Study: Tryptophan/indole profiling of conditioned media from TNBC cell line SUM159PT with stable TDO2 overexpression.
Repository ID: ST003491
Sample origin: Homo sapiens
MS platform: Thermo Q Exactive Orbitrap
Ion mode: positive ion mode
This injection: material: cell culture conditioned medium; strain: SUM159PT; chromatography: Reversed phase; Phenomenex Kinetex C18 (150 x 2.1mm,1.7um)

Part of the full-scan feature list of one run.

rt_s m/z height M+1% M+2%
3 132.975 1.0e4 - -
4 125.082 1.3e4 - -
5 204.025 1.6e4 - -
5 183.985 1.4e4 - -
5 149.060 1.3e4 - -
6 131.534 7.8e4 - -
6 130.533 4.9e4 - -
6 125.964 2.0e4 - -
6 197.117 1.6e4 - -
6 92.071 1.5e4 - -
6 104.034 1.5e4 - -
6 141.066 1.4e4 - -
6 123.049 6.0e4 - -
6 90.529 1.6e4 - -
6 143.034 1.3e4 - -
6 182.977 1.2e4 - -
6 129.091 1.9e4 - -
6 121.101 1.6e4 - -
9 143.959 1.7e4 - -
9 250.147 1.6e4 - -
9 172.996 2.2e4 - -
9 125.961 1.9e4 - -
9 166.981 1.9e4 - -
9 192.061 1.7e4 - -
9 89.008 1.7e4 - -
9 215.980 1.7e4 - -
9 170.977 1.3e4 - -
9 144.961 1.3e4 - -
9 132.975 1.3e4 - -
9 227.164 1.1e4 - -
9 94.545 9.9e4 - -
9 191.992 2.1e4 - -
9 93.021 1.7e4 - -
9 126.536 1.5e4 - -
9 204.025 1.4e4 - -
9 156.102 1.4e4 - -
9 107.517 1.3e4 - -
9 141.066 1.3e4 - -
10 132.531 2.4e4 - -
10 128.082 2.0e4 - -
10 102.022 1.6e4 - -
10 110.060 1.3e4 - -
12 113.967 1.7e4 - -
12 90.529 1.5e4 - -
12 142.123 1.5e4 - -
12 118.967 1.5e4 - -
12 104.034 1.1e4 - -
12 110.017 3.3e4 - -
12 175.119 1.6e4 - -
12 156.042 1.5e4 - -
12 193.122 1.5e4 - -
12 99.514 1.4e4 - -
12 92.034 1.2e4 - -
12 275.888 1.1e4 - -
13 125.082 1.5e4 - -
13 143.034 1.4e4 - -
13 126.066 1.1e4 - -
13 124.041 3.5e4 - -
13 268.103 1.5e4 - -
13 126.990 1.4e4 - -
13 121.101 1.1e4 - -
16 154.996 2.0e4 - -
16 155.070 1.9e4 - -
16 227.164 1.5e4 - -
16 118.035 1.5e4 - -
16 141.102 1.4e4 - -
16 181.993 1.4e4 - -
16 126.990 1.4e4 - -
16 145.097 1.4e4 - -
16 136.022 1.3e4 - -
16 181.014 1.3e4 - -
16 197.117 1.3e4 - -
16 100.932 1.3e4 - -
16 167.129 1.3e4 - -
16 94.547 5.1e4 - -
16 124.059 1.2e4 - -
17 89.008 1.5e4 - -
17 164.001 1.5e4 - -
17 159.102 1.3e4 - -
17 141.066 1.2e4 - -
17 137.060 1.1e4 - -
18 133.101 1.4e4 - -
18 80.948 1.4e4 - -
18 164.920 1.1e4 - -
18 118.065 1.4e4 - -
18 91.058 1.2e4 - -
18 93.070 1.2e4 - -
18 149.096 1.0e4 - -
19 102.037 1.7e4 - -
20 113.968 1.7e4 - -
20 81.014 1.6e4 - -
20 166.990 1.4e4 - -
20 271.226 1.3e4 - -
20 174.976 1.3e4 - -
20 226.012 1.1e4 - -
20 118.032 1.5e4 - -
20 185.984 1.4e4 - -
21 167.129 1.5e4 - -
21 144.961 1.2e4 - -
22 94.545 8.6e4 - -
22 124.041 3.1e4 - -
23 110.522 2.7e5 - -
23 324.216 1.8e4 - -
23 156.042 1.8e4 - -
23 154.983 1.8e4 - -
23 136.112 1.7e4 - -
23 212.003 1.7e4 - -
23 138.480 1.4e4 - -
23 170.961 1.4e4 - -
23 187.133 1.4e4 - -
23 139.976 1.4e4 - -
23 192.062 1.3e4 - -
23 116.976 1.2e4 - -
23 124.041 3.4e4 - -
23 143.959 1.5e4 - -
23 126.536 1.5e4 - -
23 234.956 1.3e4 - -
23 252.174 1.3e4 - -
23 93.070 1.1e4 - -
25 137.060 1.1e4 - -
25 138.055 1.9e4 - -
25 113.960 1.9e4 - -
25 193.122 1.2e4 - -
26 288.948 1.2e4 - -
27 104.034 1.6e4 - -
27 142.123 1.4e4 - -
27 101.096 1.1e4 - -
27 182.081 2.3e4 - -
27 154.997 1.9e4 - -
27 208.190 1.7e4 - -
27 140.011 1.7e4 - -
27 113.968 1.7e4 - -
27 192.159 1.6e4 - -
27 124.059 1.6e4 - -
27 132.531 1.6e4 - -
27 205.086 1.6e4 - -
27 92.071 1.5e4 - -
27 156.102 1.4e4 - -
27 113.096 1.3e4 - -
27 141.066 1.3e4 - -
27 179.990 1.3e4 - -
27 217.105 1.2e4 - -
27 176.030 1.1e4 - -
28 110.522 2.7e5 - -
28 149.060 1.3e4 - -
28 86.079 1.7e4 - -
28 148.097 1.6e4 - -
28 101.034 1.2e4 - -
28 163.940 1.2e4 - -
28 92.034 1.1e4 - -
29 81.014 1.4e4 - -
29 97.028 1.8e4 - -
29 126.066 1.5e4 - -
29 142.939 1.5e4 - -
29 159.101 1.2e4 - -
29 110.071 1.1e4 - -
30 118.065 1.4e4 - -
30 223.169 1.2e4 - -
30 164.920 1.2e4 - -
30 95.048 1.0e4 - -
30 169.960 1.4e4 - -
31 133.101 1.4e4 - -
31 144.961 1.3e4 - -
32 198.001 5.4e5 - -
33 90.008 2.3e5 - -
33 115.964 1.9e5 - -
33 103.050 5.2e5 - -
33 126.972 4.7e5 - -
33 222.961 4.0e5 - -
33 174.953 2.7e5 - -
33 202.029 2.7e5 - -
33 174.034 2.6e5 - -
33 134.987 2.4e5 - -
33 161.050 2.2e5 - -
33 97.008 2.0e5 - -
33 153.993 1.9e5 - -
33 179.990 1.6e5 - -
33 200.995 1.5e5 - -
33 115.028 1.4e5 - -
33 109.524 1.2e5 - -
33 117.028 1.2e5 - -
33 180.044 1.2e5 - -
33 225.995 9.1e4 - -
33 162.034 6.4e4 - -
33 165.067 5.2e5 - -
33 224.011 5.0e5 - -
33 150.014 4.5e5 - -
33 190.979 4.5e5 - -
33 106.992 4.4e5 - -
33 102.532 4.4e5 - -
33 114.558 4.3e5 - -
33 181.988 4.1e5 - -
33 194.966 4.0e5 - -
33 109.521 4.0e5 - -
33 196.017 4.0e5 - -
33 192.976 3.9e5 - -
33 111.519 3.9e5 - -
33 68.993 3.8e5 - -
33 167.998 3.5e5 - -
33 100.510 3.5e5 - -
